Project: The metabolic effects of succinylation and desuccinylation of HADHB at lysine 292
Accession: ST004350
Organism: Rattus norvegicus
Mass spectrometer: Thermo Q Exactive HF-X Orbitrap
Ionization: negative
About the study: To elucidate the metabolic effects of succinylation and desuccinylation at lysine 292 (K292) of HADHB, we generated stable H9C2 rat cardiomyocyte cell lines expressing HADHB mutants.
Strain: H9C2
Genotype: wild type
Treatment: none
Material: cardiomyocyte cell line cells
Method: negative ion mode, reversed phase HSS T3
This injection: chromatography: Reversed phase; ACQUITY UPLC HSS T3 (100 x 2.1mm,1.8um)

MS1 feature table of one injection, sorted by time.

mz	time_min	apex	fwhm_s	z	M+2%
277.0175	4.15	1.5e6	4	-	-
169.0857	4.16	4.7e6	43	-	-
298.1474	4.16	3.6e6	5	-	-
223.0740	4.16	3.2e6	4	-	-
267.0726	4.16	1.8e6	4	-	-
307.0569	4.16	1.7e6	5	-	-
126.0737	4.17	5.3e6	7	-	-
384.0486	4.17	3.3e6	4	-	-
297.1465	4.17	3.3e6	6	-	-
408.1268	4.17	3.1e6	5	-	-
290.0663	4.17	2.2e6	12	-	-
199.1691	4.17	1.8e6	224	-	-
429.1105	4.17	1.5e6	4	-	-
82.0699	4.19	4.1e6	6	-	-
125.6899	4.19	3.3e6	5	-	-
126.4312	4.19	3.2e6	5	-	-
357.1133	4.19	2.9e6	5	-	-
224.0375	4.19	2.6e6	7	-	-
167.0704	4.19	1.4e6	10	-	-
139.0393	4.19	1.3e6	18	-	-
98.0649	4.20	6.0e6	6	-	-
274.1042	4.20	4.1e6	4	-	-
239.0769	4.20	2.1e6	277	-	-
89.0267	4.20	1.6e6	6	-	-
392.1198	4.20	1.2e6	21	-	-
144.0444	4.21	6.4e6	5	-	-
179.0700	4.21	2.9e6	8	-	-
145.0495	4.21	2.1e6	112	-	-
124.0475	4.21	1.9e6	4	-	-
207.0575	4.21	1.5e6	7	-	-
178.9870	4.22	3.9e6	6	-	-
238.0737	4.22	2.6e6	9	-	-
93.0336	4.22	1.9e6	7	-	-
265.0471	4.22	1.8e6	4	-	-
372.1482	4.22	1.3e6	8	-	-
199.1330	4.22	1.1e6	20	-	-
887.8864	4.24	3.3e6	4	-	-
240.9874	4.24	1.6e6	4	-	-
415.1342	4.24	1.3e6	6	-	-
171.0654	4.24	1.3e6	19	-	-
87.0440	4.24	1.1e6	4	-	-
542.2467	4.25	1.6e6	5	-	-
175.0964	4.26	3.3e6	5	-	-
542.1251	4.26	2.0e6	2	-	-
223.0186	4.26	1.5e6	3	-	-
233.0846	4.26	1.2e6	8	-	-
127.0388	4.26	1.1e6	81	-	-
122.0236	4.26	9.6e5	14	-	-
288.1272	4.27	6.1e6	4	-	-
302.1434	4.27	5.0e6	4	1	-
276.9739	4.27	2.1e6	4	-	-
410.1516	4.27	1.5e6	3	-	-
146.9821	4.27	1.3e6	37	-	-
324.1251	4.27	8.5e5	3	-	-
124.0394	4.27	7.6e5	15	-	-
102.0268	4.27	6.6e5	16	-	-
374.1758	4.29	1.7e6	4	-	-
119.9458	4.29	8.5e5	17	-	-
224.1653	4.29	8.3e5	3	-	-
136.8616	4.29	7.3e5	15	-	-
153.0910	4.29	6.3e5	15	-	-
155.0702	4.30	6.7e6	6	1	-
414.1324	4.30	4.5e6	9	-	-
96.9209	4.30	1.0e6	18	-	-
289.0086	4.30	7.9e5	15	-	-
127.0749	4.30	7.4e5	14	-	-
395.1642	4.30	7.1e5	4	-	-
114.0186	4.30	7.0e5	15	-	-
159.0291	4.30	6.8e5	15	-	-
524.9289	4.30	5.8e5	4	-	-
225.0246	4.31	3.3e6	5	-	-
227.0924	4.31	2.8e6	6	-	-
99.0440	4.31	9.7e5	19	-	-
111.0803	4.31	7.1e5	6	-	-
224.0277	4.32	4.7e6	5	-	-
225.0072	4.32	2.4e6	5	-	-
247.0605	4.32	2.2e6	12	-	-
301.0600	4.32	1.7e6	5	-	-
229.1079	4.32	6.2e5	7	-	-
149.0456	4.32	5.8e5	14	-	-
217.0471	4.34	9.4e5	4	-	-
308.9572	4.34	9.3e5	16	-	-
281.1387	4.34	5.9e5	12	-	-
208.9826	4.34	5.8e5	13	-	-
308.0988	4.35	2.1e6	148	-	-
215.1288	4.35	1.9e6	5	-	-
213.0551	4.35	8.3e5	4	-	-
91.0543	4.35	8.3e5	5	-	-
133.9435	4.35	6.1e5	11	-	-
152.0706	4.35	5.8e5	6	-	-
255.2169	4.35	5.8e5	6	-	-
175.0757	4.35	5.6e5	8	-	-
207.0223	4.36	1.2e6	4	-	-
219.0657	4.36	1.1e6	10	-	-
182.9797	4.36	7.6e5	8	-	-
178.9722	4.37	4.9e6	64	-	-
98.0237	4.37	6.5e5	11	-	-
218.9644	4.37	6.3e5	12	-	-
147.0290	4.37	6.1e5	15	-	-
328.0580	4.37	5.8e5	7	-	-
274.8870	4.37	5.8e5	10	-	-
94.9894	4.37	5.3e5	14	-	-
243.0098	4.39	5.3e6	22	-	-
159.1015	4.39	4.1e6	13	-	-
214.1447	4.39	3.9e6	4	1	-
522.1579	4.39	3.4e6	6	1	-
142.0193	4.39	2.5e6	20	-	-
446.1942	4.39	2.3e6	11	1	-
438.1691	4.39	8.9e5	5	-	-
378.1078	4.39	8.6e5	10	-	-
83.0240	4.39	7.6e5	12	-	-
88.0110	4.39	6.5e5	14	-	-
271.9396	4.39	6.5e5	8	-	-
338.0474	4.39	6.3e5	7	-	-
476.0900	4.39	5.5e5	9	-	-
357.1303	4.40	2.7e6	10	-	-
574.2260	4.40	1.7e6	7	-	-
474.1454	4.40	1.7e6	4	-	-
216.1060	4.40	1.3e6	4	-	-
225.1124	4.40	9.8e5	16	-	-
476.1456	4.40	8.5e5	5	-	-
335.1104	4.40	7.8e5	5	-	-
233.0426	4.40	6.2e5	6	-	-
253.2169	4.40	5.6e5	10	-	-
264.9916	4.40	5.1e5	5	-	-
165.0910	4.41	1.5e6	4	-	-
229.2139	4.41	1.4e6	17	-	-
212.8860	4.41	6.7e5	14	-	-
149.0597	4.42	2.0e6	8	-	-
338.1420	4.42	1.4e6	4	-	-
327.1386	4.42	1.4e6	7	-	-
243.1234	4.42	1.3e6	5	-	-
125.0233	4.42	1.1e6	8	-	-
598.2075	4.42	9.7e5	5	-	-
247.1910	4.42	8.5e5	4	-	-
411.1930	4.42	8.5e5	4	-	-
544.2312	4.42	6.7e5	9	-	-
96.9757	4.42	6.5e5	12	-	-
156.0659	4.42	5.9e5	11	-	-
449.1481	4.42	5.7e5	3	-	-
239.1283	4.42	5.5e5	10	-	-
241.0600	4.42	5.4e5	4	-	-
116.9323	4.42	5.2e5	9	-	-
166.0134	4.44	6.2e6	6	-	-
623.2615	4.44	5.2e6	4	1	48
186.1126	4.44	2.3e6	8	-	-
251.1107	4.44	2.1e6	4	-	-
133.0647	4.44	1.4e6	9	-	-
265.1052	4.44	1.3e6	5	-	-
387.1496	4.44	1.3e6	4	-	-
117.0546	4.44	1.2e6	19	-	-
427.1655	4.44	1.1e6	4	-	-
139.1117	4.44	9.4e5	10	-	-
168.1021	4.44	8.6e5	4	-	-
632.2835	4.44	7.2e5	4	-	-
384.1212	4.44	5.4e5	6	-	-
113.0594	4.45	4.8e6	7	1	8
195.0635	4.45	1.9e6	5	-	-
179.0342	4.45	1.8e6	7	-	-
245.1386	4.45	1.0e6	7	-	-
197.0811	4.45	1.0e6	10	-	-
152.0016	4.45	8.1e5	13	-	-
243.0873	4.45	5.4e5	4	-	-
517.6794	4.46	2.4e6	4	-	-
264.1274	4.46	1.1e6	3	-	-
196.0246	4.46	9.2e5	8	-	-
578.1577	4.46	5.7e5	3	-	-
318.5891	4.46	5.3e5	7	-	-
299.0261	4.47	2.3e6	5	-	-
358.1328	4.47	1.0e6	11	-	-
303.0896	4.47	1.0e6	10	-	-
353.0122	4.47	8.7e5	4	-	-
346.0559	4.47	7.4e5	15	-	-
193.0497	4.47	6.9e5	8	-	-
138.0552	4.47	5.5e5	4	-	-
125.0592	4.49	9.1e5	4	-	-
564.2005	4.49	8.9e5	5	-	-
300.0256	4.49	7.8e5	4	-	-
297.2427	4.49	6.5e5	13	-	-
146.0362	4.50	2.1e6	5	-	-
223.0179	4.50	1.9e6	13	-	-
255.1225	4.50	1.9e6	7	-	-
211.1332	4.50	8.9e5	7	-	-
207.1053	4.51	6.3e6	5	-	-
208.0067	4.51	2.0e6	4	-	-
211.0966	4.51	1.7e6	5	-	-
257.0584	4.51	1.5e6	4	-	-
141.0547	4.51	7.0e5	14	-	-
524.2071	4.52	3.4e6	4	-	-
120.0374	4.52	2.5e6	311	-	-
161.0596	4.52	1.5e6	5	-	-
181.0857	4.52	1.4e6	10	-	-
132.9906	4.52	1.1e6	6	-	-
183.0027	4.52	8.9e5	7	-	-
251.0915	4.54	1.9e6	8	-	-
484.7316	4.55	3.1e6	3	-	-
185.9778	4.55	1.7e6	5	-	-
449.1769	4.55	1.4e6	6	-	-
134.9423	4.55	1.4e6	28	-	-
207.9601	4.56	3.6e6	6	-	-
322.9931	4.56	3.6e6	4	-	-
150.4834	4.56	3.0e6	6	-	-
269.9606	4.56	2.0e6	5	-	-
141.0094	4.56	1.4e6	6	-	-
142.0501	4.56	1.3e6	22	-	-
209.9566	4.56	1.3e6	6	-	-
350.1080	4.56	1.3e6	98	-	-
111.0075	4.56	8.9e5	19	-	-
398.1270	4.57	2.7e6	11	-	-
105.0180	4.57	1.4e6	7	-	-
96.9646	4.57	1.4e6	6	-	-
108.0205	4.57	1.3e6	7	-	-
130.0498	4.57	1.2e6	28	-	-
140.0107	4.57	1.1e6	25	-	-
269.2488	4.57	1.1e6	52	-	-
154.0134	4.57	1.0e6	4	-	-
277.0156	4.59	4.5e6	6	-	-
294.1474	4.59	3.0e6	3	-	-
149.5208	4.59	2.9e6	5	-	-
244.9845	4.59	1.3e6	14	-	-
260.9760	4.59	1.1e6	16	-	-
131.0898	4.59	1.0e6	77	-	-
287.1059	4.60	1.7e6	3	-	-
89.0203	4.60	9.8e5	13	-	-
145.0607	4.60	9.5e5	10	-	-
470.1405	4.61	1.6e6	3	-	-
345.1487	4.61	1.1e6	6	-	-
122.0236	4.61	8.9e5	8	-	-
104.0341	4.61	8.2e5	76	-	-
554.2158	4.62	5.3e6	4	-	-
299.0258	4.62	3.6e6	5	-	-
106.9796	4.62	1.1e6	46	-	-
576.2002	4.62	1.1e6	8	-	-
160.8413	4.62	1.0e6	36	-	-
225.0616	4.64	4.6e6	5	-	-
255.0655	4.64	2.3e6	4	-	-
227.2007	4.64	1.7e6	216	-	-
241.1061	4.64	9.4e5	7	-	-
99.0440	4.64	8.8e5	45	-	-
98.9729	4.64	8.6e5	51	-	-
193.0842	4.64	7.4e5	7	-	-
114.0186	4.64	7.1e5	31	-	-
179.0701	4.65	1.7e6	5	-	-
318.5892	4.65	1.5e6	16	-	-
269.1394	4.65	1.4e6	5	-	-
181.1223	4.65	1.0e6	5	-	-
275.0954	4.65	8.8e5	6	-	-
305.0223	4.65	7.4e5	31	-	-
155.0703	4.66	3.1e6	7	-	-
168.1023	4.66	2.9e6	5	-	-
223.0956	4.66	1.7e6	6	-	-
316.1585	4.66	1.5e6	5	-	-
322.1656	4.66	1.4e6	10	-	-
291.0606	4.66	1.1e6	11	-	-
302.5327	4.66	1.0e6	20	-	-
231.1234	4.66	8.8e5	11	-	-
116.0423	4.66	6.1e5	3	-	-
177.0549	4.67	4.0e6	7	1	-
208.9835	4.67	1.2e6	6	-	-
400.1194	4.67	8.9e5	4	-	-
360.1015	4.67	7.4e5	4	-	-
721.3778	4.67	7.4e5	7	-	-
297.4430	4.67	6.9e5	13	-	-
112.9982	4.67	5.9e5	41	-	-
84.9895	4.67	5.2e5	6	-	-
229.0611	4.69	1.6e6	11	-	-
384.1454	4.69	1.0e6	5	-	-
208.9300	4.69	8.8e5	5	-	-
84.0081	4.69	8.0e5	5	-	-
153.0547	4.69	7.9e5	10	-	-
169.0495	4.69	7.6e5	13	-	-
231.0580	4.69	7.2e5	7	-	-
189.1126	4.70	4.6e6	14	-	-
453.0510	4.70	2.6e6	6	-	-
219.1058	4.70	2.6e6	5	-	-
93.0335	4.70	6.8e5	7	-	-
83.2720	4.70	5.5e5	5	-	-
415.0931	4.71	6.1e6	6	1	-
431.0687	4.71	4.9e6	6	1	-
391.0509	4.71	4.5e6	6	1	40
256.2351	4.71	3.6e6	310	-	-
369.0668	4.71	2.8e6	6	-	-
117.0335	4.71	2.4e6	5	-	-
139.1116	4.71	2.4e6	4	-	-
256.9942	4.71	1.8e6	9	-	-
371.0639	4.71	1.6e6	5	-	-
667.1868	4.71	1.3e6	4	-	-
133.0647	4.71	1.2e6	9	-	-
146.0362	4.71	8.6e5	3	-	-
720.8685	4.71	7.3e5	5	-	-
191.0553	4.71	6.3e5	73	-	-
606.0749	4.71	5.9e5	13	-	-
123.0077	4.71	5.8e5	70	-	-
209.0662	4.71	5.7e5	11	-	-
168.0297	4.72	4.0e6	5	-	-
340.1220	4.72	3.9e6	11	1	-
255.1228	4.72	1.1e6	17	-	-
514.1679	4.72	1.1e6	9	-	-
616.2359	4.72	1.0e6	4	-	-
295.1175	4.72	6.8e5	4	-	-
132.0291	4.72	6.7e5	31	-	-
245.1384	4.72	6.0e5	6	-	-
211.0432	4.74	1.5e6	4	-	-
271.1539	4.74	1.1e6	6	-	-
460.2109	4.74	1.0e6	8	-	-
364.9818	4.74	9.6e5	13	-	-
157.0498	4.74	8.3e5	73	-	-
85.0283	4.74	7.3e5	37	-	-
133.0131	4.74	6.2e5	19	-	-
136.0984	4.74	5.6e5	5	-	-
211.1334	4.75	3.7e6	6	-	-
277.1073	4.75	3.5e6	7	1	-
281.1397	4.75	2.3e6	11	-	-
171.0269	4.75	1.7e6	68	-	-
229.1431	4.75	1.4e6	8	-	-
700.1335	4.75	9.7e5	4	-	-
251.1280	4.75	7.9e5	6	-	-
342.1475	4.76	1.1e6	10	-	-
180.0295	4.77	3.0e6	5	-	-
352.1204	4.77	1.0e6	15	-	-
308.9570	4.77	7.4e5	18	-	-
127.0756	4.77	5.5e5	4	-	-
207.1030	4.77	5.1e5	15	-	-
187.1334	4.79	3.9e6	4	-	-
558.2339	4.79	1.2e6	4	-	-
120.0114	4.79	1.1e6	3	-	-
260.1046	4.79	1.0e6	12	-	-
198.0397	4.79	1.0e6	4	-	-
243.1235	4.79	8.1e5	12	-	-
354.1729	4.79	7.7e5	8	-	-
253.2169	4.79	5.8e5	13	-	-
279.1239	4.80	2.0e6	7	-	-
229.2140	4.80	1.4e6	84	-	-
163.0753	4.80	1.2e6	8	-	-
427.1893	4.80	1.1e6	5	-	-
153.0910	4.80	8.0e5	13	-	-
524.9289	4.80	5.6e5	12	-	-
492.1241	4.81	5.3e6	5	1	-
272.0888	4.81	9.4e5	5	-	-
119.0380	4.81	7.6e5	7	-	-
590.0996	4.81	7.1e5	4	-	-
102.0550	4.81	6.9e5	75	-	-
223.0829	4.82	1.2e6	4	-	-
127.1118	4.82	8.2e5	4	-	-
208.0624	4.82	5.4e5	10	-	-
225.1237	4.82	5.1e5	5	-	-
285.0335	4.84	3.3e6	5	-	-
434.1302	4.84	5.6e5	13	-	-
212.9267	4.84	5.1e5	5	-	-
287.1394	4.85	4.6e6	5	-	-
259.1130	4.85	2.6e6	5	-	-
156.9899	4.85	2.1e6	103	-	-
401.0929	4.85	1.0e6	5	-	-
572.2119	4.85	1.0e6	8	-	-
614.2209	4.85	9.4e5	4	-	-
193.0896	4.85	6.8e5	11	-	-
273.1333	4.85	6.1e5	13	-	-
259.1548	4.85	6.0e5	6	-	-
155.1066	4.85	5.8e5	28	-	-
193.0985	4.86	2.8e6	15	-	-
250.1440	4.86	9.6e5	76	-	-
284.1308	4.86	9.3e5	5	-	-
294.4801	4.86	8.7e5	38	-	-
259.0095	4.86	8.1e5	13	-	-
130.0581	4.86	7.5e5	29	-	-
275.2793	4.86	7.5e5	3	-	-
290.1508	4.86	6.8e5	5	-	-
282.9654	4.86	6.4e5	7	-	-
109.0282	4.86	5.0e5	5	-	-
124.1321	4.87	5.0e6	4	-	-
253.1436	4.87	4.2e6	5	1	-
186.1657	4.87	2.0e6	4	-	-
154.0913	4.87	1.9e6	3	-	-
299.0948	4.87	1.8e6	12	-	-
207.1414	4.87	1.4e6	4	-	-
302.1067	4.87	8.0e5	5	-	-
194.9878	4.87	6.7e5	25	-	-
334.5752	4.89	8.7e5	12	-	-
139.0216	4.89	6.9e5	4	-	-
354.0511	4.89	6.8e5	15	-	-
524.2066	4.89	6.5e5	5	-	-
235.0995	4.89	6.4e5	14	-	-
166.0503	4.89	6.1e5	25	-	-
157.0120	4.89	5.9e5	22	-	-
97.0285	4.89	5.7e5	37	-	-
101.0193	4.89	5.4e5	11	-	-
261.0258	4.89	5.4e5	12	-	-
107.0492	4.89	5.0e5	13	-	-
166.0133	4.90	2.4e6	7	-	-
361.0421	4.90	2.0e6	13	-	-
362.1059	4.90	1.3e6	6	-	-
247.0971	4.90	1.1e6	7	-	-
269.1755	4.90	1.0e6	8	-	-
207.0685	4.90	8.6e5	10	-	-
124.0394	4.90	8.1e5	56	-	-
192.9575	4.90	6.9e5	46	-	-
183.9921	4.90	5.7e5	8	-	-
97.0648	4.90	5.5e5	58	-	-
213.1124	4.91	3.8e6	7	1	-
197.0795	4.91	2.1e6	5	-	-
